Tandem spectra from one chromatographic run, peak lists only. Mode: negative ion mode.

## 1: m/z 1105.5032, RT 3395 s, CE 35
m/z 690.4316 intensidad 2
m/z 691.4412 intensidad 4
m/z 735.4008 intensidad 3
m/z 853.4578 intensidad 5
m/z 854.4717 intensidad 17
m/z 855.4670 intensidad 6
m/z 897.5947 intensidad 6
m/z 898.5039 intensidad 23
m/z 899.4943 intensidad 6
m/z 1061.9336 intensidad 15
m/z 1062.5586 intensidad 100
m/z 1063.4346 intensidad 45
m/z 1088.4751 intensidad 7
m/z 1089.4985 intensidad 3

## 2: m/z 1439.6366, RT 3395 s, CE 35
m/z 736.5052 intensidad 31
m/z 1007.4196 intensidad 34
m/z 1026.9103 intensidad 25
m/z 1173.6755 intensidad 27
m/z 1209.6394 intensidad 48
m/z 1232.6409 intensidad 28
m/z 1251.5925 intensidad 42
m/z 1292.7639 intensidad 27
m/z 1293.4823 intensidad 41
m/z 1395.0342 intensidad 39
m/z 1396.6204 intensidad 41
m/z 1397.4011 intensidad 49
m/z 1407.9624 intensidad 45
m/z 1419.6053 intensidad 100

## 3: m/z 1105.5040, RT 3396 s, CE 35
m/z 673.4138 intensidad 2
m/z 690.4995 intensidad 4
m/z 692.4900 intensidad 1
m/z 734.4516 intensidad 3
m/z 853.4283 intensidad 19
m/z 897.4939 intensidad 20
m/z 1043.5286 intensidad 2
m/z 1061.5232 intensidad 100
m/z 1087.5447 intensidad 5

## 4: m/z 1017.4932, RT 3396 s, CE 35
m/z 601.5533 intensidad 35
m/z 668.6991 intensidad 50
m/z 690.3898 intensidad 100
m/z 696.3793 intensidad 38
m/z 809.4148 intensidad 42
m/z 871.4554 intensidad 35
m/z 888.5978 intensidad 89
m/z 955.1709 intensidad 55
m/z 973.5232 intensidad 71
m/z 981.1926 intensidad 59
m/z 986.7441 intensidad 39
m/z 987.7686 intensidad 64
m/z 989.5662 intensidad 59
m/z 999.4401 intensidad 88

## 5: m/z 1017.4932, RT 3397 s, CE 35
m/z 366.2825 intensidad 53
m/z 425.3402 intensidad 42
m/z 627.1748 intensidad 28
m/z 646.3158 intensidad 34
m/z 740.4875 intensidad 23
m/z 855.6809 intensidad 36
m/z 858.4346 intensidad 43
m/z 865.2278 intensidad 25
m/z 974.5959 intensidad 80
m/z 975.3641 intensidad 50
m/z 987.5601 intensidad 40
m/z 988.6145 intensidad 91
m/z 996.7228 intensidad 55
m/z 1000.7155 intensidad 100

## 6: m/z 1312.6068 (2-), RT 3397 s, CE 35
m/z 1189.5344 intensidad 8
m/z 1190.5829 intensidad 6
m/z 1231.5046 intensidad 100
m/z 1232.5388 intensidad 48
m/z 1273.5836 intensidad 3
m/z 1290.2832 intensidad 2
m/z 1294.6208 intensidad 3
m/z 1295.3932 intensidad 2
m/z 1331.4105 intensidad 2
m/z 1351.6375 intensidad 2
m/z 1393.5421 intensidad 85
m/z 1394.5652 intensidad 55
m/z 1435.4045 intensidad 7
m/z 1436.6536 intensidad 5

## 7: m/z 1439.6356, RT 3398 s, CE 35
m/z 1189.5701 intensidad 22
m/z 1190.6646 intensidad 87
m/z 1232.5576 intensidad 28
m/z 1250.4951 intensidad 33
m/z 1290.4199 intensidad 29
m/z 1292.3853 intensidad 28
m/z 1325.2289 intensidad 27
m/z 1394.6368 intensidad 25
m/z 1397.5477 intensidad 22
m/z 1415.3156 intensidad 27
m/z 1418.1599 intensidad 31
m/z 1420.5214 intensidad 100
m/z 1421.4015 intensidad 22
m/z 1423.3273 intensidad 47

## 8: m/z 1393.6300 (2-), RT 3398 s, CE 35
m/z 877.4386 intensidad 17
m/z 967.4773 intensidad 14
m/z 1025.6245 intensidad 12
m/z 1043.6045 intensidad 12
m/z 1169.5665 intensidad 19
m/z 1187.4528 intensidad 60
m/z 1205.5427 intensidad 55
m/z 1229.4355 intensidad 22
m/z 1247.4961 intensidad 57
m/z 1289.4495 intensidad 28
m/z 1333.5465 intensidad 56
m/z 1351.6194 intensidad 100
m/z 1375.4321 intensidad 19
m/z 1997.5170 intensidad 13

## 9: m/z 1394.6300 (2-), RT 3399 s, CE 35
m/z 877.4113 intensidad 27
m/z 1187.4998 intensidad 55
m/z 1188.5724 intensidad 55
m/z 1205.5803 intensidad 48
m/z 1206.6444 intensidad 53
m/z 1247.4774 intensidad 45
m/z 1248.6040 intensidad 50
m/z 1290.4816 intensidad 24
m/z 1333.5627 intensidad 44
m/z 1334.6182 intensidad 45
m/z 1351.6661 intensidad 100
m/z 1352.6262 intensidad 97
m/z 1375.4828 intensidad 37
m/z 1998.3577 intensidad 49

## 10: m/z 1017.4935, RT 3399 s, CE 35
m/z 441.6817 intensidad 26
m/z 473.5377 intensidad 19
m/z 477.7284 intensidad 20
m/z 541.4751 intensidad 18
m/z 690.3553 intensidad 35
m/z 741.9248 intensidad 39
m/z 800.6653 intensidad 24
m/z 870.5222 intensidad 36
m/z 871.6868 intensidad 35
m/z 973.4187 intensidad 100
m/z 983.5671 intensidad 27
m/z 988.0042 intensidad 37
m/z 999.0747 intensidad 72
m/z 999.8088 intensidad 46

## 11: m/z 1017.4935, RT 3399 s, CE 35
m/z 628.2528 intensidad 28
m/z 647.5641 intensidad 28
m/z 690.2123 intensidad 31
m/z 691.7643 intensidad 48
m/z 704.7765 intensidad 28
m/z 771.5081 intensidad 65
m/z 809.2860 intensidad 42
m/z 824.5590 intensidad 30
m/z 886.6810 intensidad 54
m/z 887.6731 intensidad 41
m/z 974.2517 intensidad 72
m/z 988.6447 intensidad 45
m/z 999.8799 intensidad 100
m/z 1000.7581 intensidad 66

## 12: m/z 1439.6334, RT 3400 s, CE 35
m/z 925.3506 intensidad 16
m/z 1190.4988 intensidad 19
m/z 1232.5577 intensidad 11
m/z 1250.4880 intensidad 26
m/z 1274.4316 intensidad 11
m/z 1293.0417 intensidad 16
m/z 1377.0364 intensidad 21
m/z 1378.6146 intensidad 14
m/z 1394.7944 intensidad 15
m/z 1396.1069 intensidad 21
m/z 1417.1259 intensidad 18
m/z 1419.7019 intensidad 13
m/z 1420.5922 intensidad 100
m/z 1421.5353 intensidad 42

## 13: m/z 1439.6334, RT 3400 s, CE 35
m/z 938.4244 intensidad 37
m/z 1152.7600 intensidad 54
m/z 1249.8007 intensidad 38
m/z 1250.5730 intensidad 39
m/z 1251.7017 intensidad 82
m/z 1292.0623 intensidad 38
m/z 1358.0374 intensidad 37
m/z 1395.6387 intensidad 61
m/z 1404.2908 intensidad 39
m/z 1413.7826 intensidad 70
m/z 1416.7830 intensidad 56
m/z 1421.5406 intensidad 54
m/z 1422.4227 intensidad 100
m/z 1424.2064 intensidad 77

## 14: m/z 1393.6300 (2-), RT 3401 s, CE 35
m/z 877.5357 intensidad 17
m/z 967.5129 intensidad 13
m/z 1025.4894 intensidad 13
m/z 1043.5452 intensidad 11
m/z 1169.5061 intensidad 25
m/z 1187.4865 intensidad 58
m/z 1205.5327 intensidad 58
m/z 1229.5081 intensidad 20
m/z 1247.4998 intensidad 80
m/z 1289.5533 intensidad 33
m/z 1333.5969 intensidad 64
m/z 1351.5146 intensidad 100
m/z 1374.8380 intensidad 10
m/z 1375.5240 intensidad 13

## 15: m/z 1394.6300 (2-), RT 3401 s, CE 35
m/z 877.4590 intensidad 26
m/z 1169.4580 intensidad 17
m/z 1187.5273 intensidad 48
m/z 1205.4781 intensidad 45
m/z 1206.6033 intensidad 16
m/z 1229.4712 intensidad 22
m/z 1247.5465 intensidad 60
m/z 1248.4817 intensidad 17
m/z 1289.4761 intensidad 21
m/z 1333.4913 intensidad 57
m/z 1334.5609 intensidad 26
m/z 1351.5225 intensidad 100
m/z 1352.5404 intensidad 34
m/z 1375.4933 intensidad 26

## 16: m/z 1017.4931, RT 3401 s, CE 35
m/z 484.5508 intensidad 41
m/z 543.2689 intensidad 47
m/z 602.5833 intensidad 41
m/z 688.4447 intensidad 55
m/z 689.5554 intensidad 48
m/z 752.4515 intensidad 48
m/z 816.0691 intensidad 44
m/z 928.5414 intensidad 55
m/z 944.5071 intensidad 78
m/z 957.0585 intensidad 83
m/z 958.8768 intensidad 39
m/z 974.6984 intensidad 100
m/z 987.4631 intensidad 73
m/z 1000.5217 intensidad 83

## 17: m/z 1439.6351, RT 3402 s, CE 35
m/z 1048.5856 intensidad 23
m/z 1215.5265 intensidad 23
m/z 1251.2273 intensidad 22
m/z 1257.5945 intensidad 21
m/z 1367.2588 intensidad 26
m/z 1377.5823 intensidad 20
m/z 1379.7216 intensidad 31
m/z 1397.3599 intensidad 40
m/z 1405.0830 intensidad 38
m/z 1409.6050 intensidad 51
m/z 1416.3866 intensidad 34
m/z 1418.4999 intensidad 32
m/z 1421.8313 intensidad 100
m/z 1422.9401 intensidad 43

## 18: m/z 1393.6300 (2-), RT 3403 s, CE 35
m/z 877.5278 intensidad 21
m/z 967.5420 intensidad 15
m/z 1025.5911 intensidad 15
m/z 1169.6294 intensidad 24
m/z 1187.5439 intensidad 58
m/z 1205.5182 intensidad 63
m/z 1229.4960 intensidad 24
m/z 1247.5848 intensidad 75
m/z 1289.5426 intensidad 37
m/z 1333.4897 intensidad 78
m/z 1351.6042 intensidad 100
m/z 1375.4062 intensidad 31
m/z 1992.0256 intensidad 89
m/z 1996.9187 intensidad 16

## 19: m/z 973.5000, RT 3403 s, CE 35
m/z 486.3004 intensidad 16
m/z 540.4387 intensidad 18
m/z 560.4423 intensidad 8
m/z 612.4341 intensidad 11
m/z 615.4699 intensidad 100
m/z 630.4849 intensidad 9
m/z 746.4302 intensidad 25
m/z 810.5667 intensidad 8
m/z 817.4573 intensidad 15
m/z 844.5082 intensidad 10
m/z 910.4934 intensidad 15
m/z 938.5674 intensidad 13
m/z 954.3640 intensidad 27
m/z 955.5344 intensidad 10

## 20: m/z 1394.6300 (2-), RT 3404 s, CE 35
m/z 1169.4883 intensidad 19
m/z 1187.5182 intensidad 50
m/z 1188.5115 intensidad 25
m/z 1205.5583 intensidad 38
m/z 1206.5707 intensidad 27
m/z 1229.4830 intensidad 22
m/z 1247.5453 intensidad 50
m/z 1248.5018 intensidad 25
m/z 1289.5002 intensidad 22
m/z 1333.5032 intensidad 52
m/z 1334.5585 intensidad 32
m/z 1351.5327 intensidad 100
m/z 1352.6588 intensidad 60
m/z 1375.4492 intensidad 21

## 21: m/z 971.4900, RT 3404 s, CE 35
m/z 451.4481 intensidad 13
m/z 471.4221 intensidad 15
m/z 539.4803 intensidad 100
m/z 611.3714 intensidad 40
m/z 629.4771 intensidad 31
m/z 645.5257 intensidad 14
m/z 747.5549 intensidad 21
m/z 809.3959 intensidad 36
m/z 909.5263 intensidad 47
m/z 926.6060 intensidad 16
m/z 927.6352 intensidad 17
m/z 940.5458 intensidad 9
m/z 952.8256 intensidad 21
m/z 953.4844 intensidad 56

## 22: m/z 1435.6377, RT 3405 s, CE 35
m/z 877.5363 intensidad 33
m/z 919.3774 intensidad 20
m/z 1025.5615 intensidad 19
m/z 1093.5728 intensidad 23
m/z 1169.6436 intensidad 18
m/z 1187.4634 intensidad 64
m/z 1205.5066 intensidad 48
m/z 1229.4624 intensidad 79
m/z 1247.4998 intensidad 100
m/z 1273.4678 intensidad 28
m/z 1289.5249 intensidad 60
m/z 1375.4841 intensidad 46
m/z 1393.6375 intensidad 93
m/z 1417.5101 intensidad 36

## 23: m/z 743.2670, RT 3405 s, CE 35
m/z 269.0785 intensidad 18
m/z 311.2485 intensidad 100
m/z 396.0591 intensidad 1
m/z 413.2482 intensidad 2
m/z 473.1809 intensidad 3
m/z 508.4026 intensidad 1
m/z 525.2805 intensidad 3
m/z 594.4183 intensidad 3
m/z 614.5886 intensidad 1
m/z 627.4537 intensidad 1
m/z 699.5499 intensidad 6
m/z 711.5129 intensidad 1
m/z 724.2166 intensidad 1
m/z 725.3324 intensidad 63

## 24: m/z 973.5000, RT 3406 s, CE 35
m/z 486.3548 intensidad 16
m/z 539.4147 intensidad 9
m/z 540.5565 intensidad 23
m/z 612.4597 intensidad 9
m/z 615.3719 intensidad 100
m/z 630.4743 intensidad 11
m/z 746.4174 intensidad 29
m/z 810.5788 intensidad 10
m/z 817.4286 intensidad 14
m/z 844.4294 intensidad 10
m/z 910.5505 intensidad 16
m/z 938.5165 intensidad 14
m/z 954.5085 intensidad 30
m/z 955.4344 intensidad 11

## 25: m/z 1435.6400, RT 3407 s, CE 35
m/z 877.5918 intensidad 49
m/z 919.4600 intensidad 22
m/z 1075.3885 intensidad 21
m/z 1169.5542 intensidad 35
m/z 1187.6542 intensidad 59
m/z 1205.5552 intensidad 41
m/z 1229.4150 intensidad 60
m/z 1247.6234 intensidad 77
m/z 1273.6577 intensidad 20
m/z 1289.5295 intensidad 51
m/z 1375.5389 intensidad 66
m/z 1393.5347 intensidad 100
m/z 1416.5820 intensidad 20
m/z 1417.4686 intensidad 45

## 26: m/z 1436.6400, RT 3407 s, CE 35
m/z 877.4686 intensidad 43
m/z 919.3326 intensidad 32
m/z 1093.5261 intensidad 27
m/z 1169.4496 intensidad 23
m/z 1187.4739 intensidad 47
m/z 1205.4683 intensidad 40
m/z 1229.4222 intensidad 56
m/z 1247.4683 intensidad 86
m/z 1248.3660 intensidad 24
m/z 1273.4829 intensidad 28
m/z 1289.5120 intensidad 55
m/z 1375.4807 intensidad 55
m/z 1393.5104 intensidad 100
m/z 1417.3630 intensidad 60

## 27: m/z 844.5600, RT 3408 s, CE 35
m/z 292.2856 intensidad 13
m/z 398.3402 intensidad 3
m/z 405.3775 intensidad 5
m/z 455.4732 intensidad 8
m/z 504.3994 intensidad 100
m/z 505.4902 intensidad 2
m/z 568.5012 intensidad 18
m/z 572.4610 intensidad 3
m/z 617.5215 intensidad 7
m/z 669.4946 intensidad 5
m/z 681.5653 intensidad 5
m/z 713.4839 intensidad 2
m/z 800.6938 intensidad 5
m/z 826.6506 intensidad 3

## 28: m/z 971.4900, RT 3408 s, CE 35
m/z 451.4849 intensidad 10
m/z 471.3615 intensidad 13
m/z 539.5399 intensidad 100
m/z 611.3754 intensidad 41
m/z 629.4714 intensidad 42
m/z 645.5353 intensidad 14
m/z 647.5909 intensidad 10
m/z 747.4174 intensidad 20
m/z 809.5867 intensidad 37
m/z 909.5571 intensidad 61
m/z 926.5126 intensidad 27
m/z 927.4468 intensidad 13
m/z 952.6623 intensidad 14
m/z 953.4938 intensidad 49

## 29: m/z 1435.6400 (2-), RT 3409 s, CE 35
m/z 877.5192 intensidad 30
m/z 919.4043 intensidad 20
m/z 1093.5166 intensidad 18
m/z 1169.5383 intensidad 36
m/z 1187.5621 intensidad 46
m/z 1205.6233 intensidad 44
m/z 1229.5669 intensidad 52
m/z 1247.4347 intensidad 88
m/z 1273.4956 intensidad 25
m/z 1289.5629 intensidad 59
m/z 1331.5051 intensidad 26
m/z 1375.5498 intensidad 62
m/z 1393.5830 intensidad 100
m/z 1417.5710 intensidad 30

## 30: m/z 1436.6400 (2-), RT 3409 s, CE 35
m/z 877.4139 intensidad 40
m/z 1187.5123 intensidad 43
m/z 1205.4597 intensidad 39
m/z 1229.5535 intensidad 63
m/z 1230.4894 intensidad 46
m/z 1247.4822 intensidad 100
m/z 1248.5342 intensidad 62
m/z 1289.4446 intensidad 54
m/z 1290.4517 intensidad 50
m/z 1375.4739 intensidad 51
m/z 1393.5439 intensidad 100
m/z 1394.5757 intensidad 76
m/z 1417.4669 intensidad 44
m/z 1996.9657 intensidad 54

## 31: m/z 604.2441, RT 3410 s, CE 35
m/z 396.2914 intensidad 9
m/z 586.2342 intensidad 100

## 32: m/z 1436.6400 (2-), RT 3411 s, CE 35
m/z 877.5065 intensidad 42
m/z 919.3165 intensidad 22
m/z 1075.2427 intensidad 26
m/z 1093.4691 intensidad 27
m/z 1169.5618 intensidad 23
m/z 1187.5021 intensidad 41
m/z 1205.5892 intensidad 30
m/z 1229.5303 intensidad 47
m/z 1247.5166 intensidad 75
m/z 1289.4547 intensidad 48
m/z 1375.5471 intensidad 34
m/z 1393.5134 intensidad 100
m/z 1394.6206 intensidad 30
m/z 1417.5833 intensidad 41

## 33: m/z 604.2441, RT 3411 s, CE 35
m/z 396.2507 intensidad 9
m/z 586.2524 intensidad 100

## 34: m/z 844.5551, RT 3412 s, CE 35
m/z 292.2940 intensidad 16
m/z 398.4393 intensidad 3
m/z 405.4181 intensidad 3
m/z 412.3762 intensidad 4
m/z 455.4105 intensidad 10
m/z 504.4338 intensidad 100
m/z 505.5179 intensidad 8
m/z 568.5375 intensidad 14
m/z 572.5283 intensidad 3
m/z 617.5510 intensidad 6
m/z 669.5497 intensidad 4
m/z 681.6702 intensidad 6
m/z 800.6779 intensidad 2
m/z 826.5059 intensidad 8

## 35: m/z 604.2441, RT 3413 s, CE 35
m/z 396.3168 intensidad 8
m/z 560.5193 intensidad 2
m/z 586.2775 intensidad 100

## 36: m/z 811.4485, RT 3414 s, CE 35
m/z 425.4270 intensidad 14
m/z 453.4861 intensidad 21
m/z 473.4584 intensidad 40
m/z 541.5785 intensidad 31
m/z 543.4765 intensidad 11
m/z 569.4683 intensidad 9
m/z 587.3474 intensidad 8
m/z 631.5223 intensidad 100
m/z 633.6609 intensidad 10
m/z 649.5882 intensidad 17
m/z 767.3999 intensidad 13
m/z 780.4327 intensidad 8
m/z 792.4108 intensidad 18
m/z 793.4711 intensidad 9

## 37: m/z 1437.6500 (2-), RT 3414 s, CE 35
m/z 878.4620 intensidad 20
m/z 1094.4946 intensidad 16
m/z 1170.6383 intensidad 35
m/z 1188.5743 intensidad 36
m/z 1206.5657 intensidad 30
m/z 1230.5237 intensidad 54
m/z 1248.3363 intensidad 91
m/z 1274.5603 intensidad 28
m/z 1290.4854 intensidad 52
m/z 1332.3164 intensidad 18
m/z 1376.5872 intensidad 57
m/z 1394.5256 intensidad 100
m/z 1395.6384 intensidad 22
m/z 1418.4152 intensidad 39

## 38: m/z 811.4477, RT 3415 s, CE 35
m/z 453.4551 intensidad 15
m/z 473.5708 intensidad 53
m/z 541.6195 intensidad 25
m/z 543.4916 intensidad 8
m/z 569.4552 intensidad 10
m/z 587.5154 intensidad 5
m/z 613.5153 intensidad 8
m/z 631.4262 intensidad 100
m/z 649.5021 intensidad 19
m/z 749.5626 intensidad 5
m/z 766.4072 intensidad 5
m/z 767.5750 intensidad 4
m/z 792.5628 intensidad 15
m/z 793.5439 intensidad 10

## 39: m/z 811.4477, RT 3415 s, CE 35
m/z 425.3361 intensidad 7
m/z 453.4734 intensidad 15
m/z 454.4877 intensidad 10
m/z 471.3752 intensidad 11
m/z 473.4647 intensidad 31
m/z 474.5225 intensidad 8
m/z 541.4720 intensidad 20
m/z 542.4243 intensidad 12
m/z 543.3923 intensidad 10
m/z 631.4263 intensidad 100
m/z 632.4698 intensidad 28
m/z 649.4924 intensidad 8
m/z 768.3229 intensidad 12
m/z 794.5270 intensidad 11

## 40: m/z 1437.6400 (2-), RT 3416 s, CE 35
m/z 878.4311 intensidad 35
m/z 920.4608 intensidad 21
m/z 1094.5806 intensidad 22
m/z 1170.5449 intensidad 27
m/z 1188.5095 intensidad 40
m/z 1206.6797 intensidad 32
m/z 1230.6102 intensidad 50
m/z 1248.4855 intensidad 83
m/z 1274.5574 intensidad 22
m/z 1290.5864 intensidad 68
m/z 1332.4528 intensidad 35
m/z 1376.5266 intensidad 64
m/z 1394.6318 intensidad 100
m/z 1418.4178 intensidad 50

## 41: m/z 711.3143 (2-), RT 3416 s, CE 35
m/z 520.8198 intensidad 20
m/z 527.4457 intensidad 23
m/z 535.5976 intensidad 28
m/z 581.4887 intensidad 39
m/z 594.5472 intensidad 38
m/z 595.7267 intensidad 23
m/z 624.4617 intensidad 23
m/z 641.4896 intensidad 22
m/z 666.5326 intensidad 71
m/z 667.5134 intensidad 71
m/z 681.3255 intensidad 22
m/z 688.7076 intensidad 57
m/z 692.4615 intensidad 100
m/z 693.5428 intensidad 72

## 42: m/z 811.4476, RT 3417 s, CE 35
m/z 471.5289 intensidad 5
m/z 473.3889 intensidad 44
m/z 541.5147 intensidad 21
m/z 543.4286 intensidad 10
m/z 569.4691 intensidad 7
m/z 587.4349 intensidad 5
m/z 631.4413 intensidad 100
m/z 649.5966 intensidad 4
m/z 731.5435 intensidad 4
m/z 766.7016 intensidad 4
m/z 767.4786 intensidad 7
m/z 780.7534 intensidad 4
m/z 792.5242 intensidad 8
m/z 793.4989 intensidad 10

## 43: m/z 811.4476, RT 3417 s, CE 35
m/z 441.4698 intensidad 7
m/z 453.5093 intensidad 18
m/z 454.4636 intensidad 7
m/z 473.4467 intensidad 40
m/z 474.5170 intensidad 9
m/z 541.5972 intensidad 23
m/z 542.6669 intensidad 7
m/z 543.7266 intensidad 8
m/z 569.5394 intensidad 9
m/z 631.4776 intensidad 100
m/z 632.4592 intensidad 48
m/z 649.4858 intensidad 15
m/z 767.4672 intensidad 10
m/z 794.3489 intensidad 8

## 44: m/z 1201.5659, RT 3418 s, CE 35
m/z 749.5748 intensidad 6
m/z 871.5179 intensidad 8
m/z 881.4697 intensidad 6
m/z 907.5155 intensidad 9
m/z 923.3976 intensidad 5
m/z 925.4008 intensidad 9
m/z 967.5138 intensidad 51
m/z 995.4338 intensidad 17
m/z 1009.4998 intensidad 17
m/z 1013.4553 intensidad 23
m/z 1031.5729 intensidad 7
m/z 1051.4917 intensidad 24
m/z 1141.6024 intensidad 48
m/z 1159.5610 intensidad 100

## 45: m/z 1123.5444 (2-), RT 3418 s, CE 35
m/z 791.4103 intensidad 11
m/z 825.7328 intensidad 10
m/z 871.4320 intensidad 13
m/z 897.6552 intensidad 9
m/z 910.6266 intensidad 7
m/z 1035.4003 intensidad 9
m/z 1052.6716 intensidad 14
m/z 1079.5129 intensidad 14
m/z 1082.6595 intensidad 13
m/z 1093.9453 intensidad 12
m/z 1881.8058 intensidad 10
m/z 1959.8722 intensidad 100
m/z 1977.7996 intensidad 22
m/z 1993.5160 intensidad 9

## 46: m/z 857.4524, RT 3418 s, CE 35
m/z 386.3926 intensidad 11
m/z 426.3539 intensidad 18
m/z 444.3481 intensidad 59
m/z 542.4403 intensidad 15
m/z 613.4080 intensidad 46
m/z 630.3719 intensidad 11
m/z 710.5005 intensidad 21
m/z 805.5219 intensidad 12
m/z 812.7650 intensidad 17
m/z 813.6866 intensidad 24
m/z 826.7198 intensidad 35
m/z 827.7453 intensidad 18
m/z 838.9416 intensidad 33
m/z 839.5806 intensidad 100

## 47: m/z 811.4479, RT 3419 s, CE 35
m/z 453.5025 intensidad 11
m/z 454.4833 intensidad 9
m/z 473.4568 intensidad 57
m/z 474.3934 intensidad 18
m/z 541.6179 intensidad 22
m/z 543.5337 intensidad 8
m/z 569.5421 intensidad 10
m/z 631.4143 intensidad 100
m/z 632.4428 intensidad 40
m/z 649.6097 intensidad 20
m/z 650.5367 intensidad 7
m/z 768.6635 intensidad 10
m/z 793.6541 intensidad 8
m/z 794.5592 intensidad 13

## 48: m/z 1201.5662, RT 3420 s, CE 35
m/z 763.4715 intensidad 7
m/z 863.4908 intensidad 9
m/z 871.6039 intensidad 11
m/z 907.4023 intensidad 8
m/z 923.4474 intensidad 8
m/z 925.4595 intensidad 13
m/z 967.4320 intensidad 62
m/z 995.4600 intensidad 15
m/z 1009.4730 intensidad 18
m/z 1013.4514 intensidad 19
m/z 1031.4631 intensidad 6
m/z 1051.4630 intensidad 22
m/z 1141.6074 intensidad 54
m/z 1159.4788 intensidad 100

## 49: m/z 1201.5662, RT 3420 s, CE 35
m/z 871.3950 intensidad 11
m/z 925.5530 intensidad 11
m/z 967.4631 intensidad 53
m/z 968.5801 intensidad 24
m/z 995.5388 intensidad 13
m/z 1009.5531 intensidad 20
m/z 1013.4673 intensidad 13
m/z 1014.5775 intensidad 12
m/z 1051.5795 intensidad 17
m/z 1052.4257 intensidad 9
m/z 1141.4941 intensidad 49
m/z 1142.5836 intensidad 35
m/z 1159.5198 intensidad 100
m/z 1160.6278 intensidad 58

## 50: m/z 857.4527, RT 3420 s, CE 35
m/z 279.1820 intensidad 11
m/z 281.0943 intensidad 12
m/z 424.1364 intensidad 10
m/z 426.3329 intensidad 21
m/z 444.4354 intensidad 64
m/z 542.4812 intensidad 9
m/z 613.4094 intensidad 50
m/z 630.4842 intensidad 8
m/z 710.4486 intensidad 18
m/z 813.6743 intensidad 16
m/z 826.6042 intensidad 18
m/z 827.5279 intensidad 10
m/z 839.3877 intensidad 100
m/z 840.5745 intensidad 14

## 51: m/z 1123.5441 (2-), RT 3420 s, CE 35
m/z 692.0405 intensidad 18
m/z 734.5804 intensidad 17
m/z 749.4778 intensidad 52
m/z 789.7932 intensidad 25
m/z 871.4615 intensidad 96
m/z 994.5522 intensidad 17
m/z 1035.1927 intensidad 25
m/z 1079.4458 intensidad 69
m/z 1101.5751 intensidad 60
m/z 1105.9303 intensidad 99
m/z 1106.8452 intensidad 66
m/z 1852.5238 intensidad 20
m/z 1914.9802 intensidad 100
m/z 1975.1233 intensidad 19

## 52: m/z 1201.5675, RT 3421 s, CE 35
m/z 871.5682 intensidad 11
m/z 907.4612 intensidad 12
m/z 923.6083 intensidad 9
m/z 925.4991 intensidad 14
m/z 949.4194 intensidad 6
m/z 967.4250 intensidad 59
m/z 995.5392 intensidad 16
m/z 1009.4709 intensidad 15
m/z 1013.5115 intensidad 17
m/z 1031.5372 intensidad 7
m/z 1051.3678 intensidad 18
m/z 1055.5034 intensidad 8
m/z 1141.6030 intensidad 65
m/z 1159.5939 intensidad 100

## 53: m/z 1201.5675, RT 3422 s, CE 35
m/z 907.3933 intensidad 14
m/z 923.4388 intensidad 14
m/z 967.4584 intensidad 67
m/z 968.5649 intensidad 30
m/z 995.5094 intensidad 27
m/z 1009.4265 intensidad 27
m/z 1013.5063 intensidad 17
m/z 1014.6216 intensidad 16
m/z 1051.4900 intensidad 31
m/z 1052.6210 intensidad 14
m/z 1141.5469 intensidad 61
m/z 1142.5309 intensidad 36
m/z 1159.4777 intensidad 100
m/z 1160.5144 intensidad 73

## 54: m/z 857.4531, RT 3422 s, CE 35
m/z 426.3689 intensidad 24
m/z 440.4622 intensidad 7
m/z 444.3093 intensidad 55
m/z 542.5380 intensidad 10
m/z 613.6374 intensidad 35
m/z 710.4579 intensidad 15
m/z 727.8918 intensidad 6
m/z 728.6165 intensidad 7
m/z 812.5320 intensidad 9
m/z 813.5909 intensidad 25
m/z 826.5002 intensidad 19
m/z 827.4676 intensidad 12
m/z 839.4289 intensidad 100
m/z 840.5153 intensidad 8

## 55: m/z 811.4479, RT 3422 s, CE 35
m/z 442.4116 intensidad 9
m/z 453.4311 intensidad 9
m/z 454.4708 intensidad 31
m/z 472.2159 intensidad 12
m/z 473.4221 intensidad 30
m/z 474.3730 intensidad 38
m/z 502.4452 intensidad 8
m/z 542.5457 intensidad 14
m/z 614.3609 intensidad 8
m/z 631.7038 intensidad 36
m/z 632.5273 intensidad 100
m/z 633.4964 intensidad 22
m/z 768.5196 intensidad 11
m/z 795.1962 intensidad 16

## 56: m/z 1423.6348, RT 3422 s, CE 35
m/z 994.9471 intensidad 20
m/z 1072.2551 intensidad 19
m/z 1133.9001 intensidad 22
m/z 1174.6040 intensidad 35
m/z 1252.9333 intensidad 21
m/z 1362.9258 intensidad 30
m/z 1378.6365 intensidad 65
m/z 1391.8906 intensidad 32
m/z 1392.6626 intensidad 43
m/z 1399.2539 intensidad 45
m/z 1402.5635 intensidad 25
m/z 1403.7881 intensidad 39
m/z 1404.8601 intensidad 100
m/z 1405.7671 intensidad 24

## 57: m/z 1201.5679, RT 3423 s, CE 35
m/z 907.2412 intensidad 11
m/z 925.3589 intensidad 12
m/z 967.4399 intensidad 61
m/z 968.4182 intensidad 30
m/z 995.5571 intensidad 18
m/z 1009.3879 intensidad 17
m/z 1013.5566 intensidad 19
m/z 1014.5096 intensidad 11
m/z 1051.4651 intensidad 24
m/z 1052.6715 intensidad 13
m/z 1141.5226 intensidad 55
m/z 1142.5505 intensidad 27
m/z 1159.4895 intensidad 100
m/z 1160.5280 intensidad 52

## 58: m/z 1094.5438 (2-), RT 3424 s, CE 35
m/z 623.4036 intensidad 87
m/z 637.1208 intensidad 53
m/z 703.8760 intensidad 38
m/z 749.2991 intensidad 42
m/z 766.5900 intensidad 80
m/z 822.4796 intensidad 41
m/z 1021.6125 intensidad 65
m/z 1033.8241 intensidad 58
m/z 1064.6301 intensidad 88
m/z 1065.7466 intensidad 48
m/z 1076.7454 intensidad 100
m/z 1077.4584 intensidad 60
m/z 1837.0573 intensidad 77
m/z 1947.2678 intensidad 46

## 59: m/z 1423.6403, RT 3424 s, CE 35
m/z 1043.8594 intensidad 23
m/z 1110.5105 intensidad 22
m/z 1216.4576 intensidad 34
m/z 1235.6691 intensidad 35
m/z 1343.3165 intensidad 34
m/z 1370.5956 intensidad 21
m/z 1378.7579 intensidad 64
m/z 1379.6052 intensidad 79
m/z 1381.3008 intensidad 22
m/z 1392.4811 intensidad 39
m/z 1401.0662 intensidad 30
m/z 1403.7097 intensidad 70
m/z 1404.6807 intensidad 100
m/z 1405.8583 intensidad 35

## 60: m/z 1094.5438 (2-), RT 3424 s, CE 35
m/z 503.4286 intensidad 4
m/z 610.4364 intensidad 2
m/z 696.4794 intensidad 2
m/z 753.8077 intensidad 2
m/z 962.2775 intensidad 5
m/z 965.4176 intensidad 6
m/z 1010.6793 intensidad 3
m/z 1032.2778 intensidad 3
m/z 1955.7230 intensidad 2
m/z 1961.2101 intensidad 3
m/z 1972.4869 intensidad 100
m/z 1973.1593 intensidad 93
m/z 1983.8367 intensidad 2
m/z 1999.4684 intensidad 2

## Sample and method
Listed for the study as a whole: food metagenome, blank sample
MS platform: LTQ-FT (Thermo Fisher Scientific)
This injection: food: Natto; organism: food metagenome
Title: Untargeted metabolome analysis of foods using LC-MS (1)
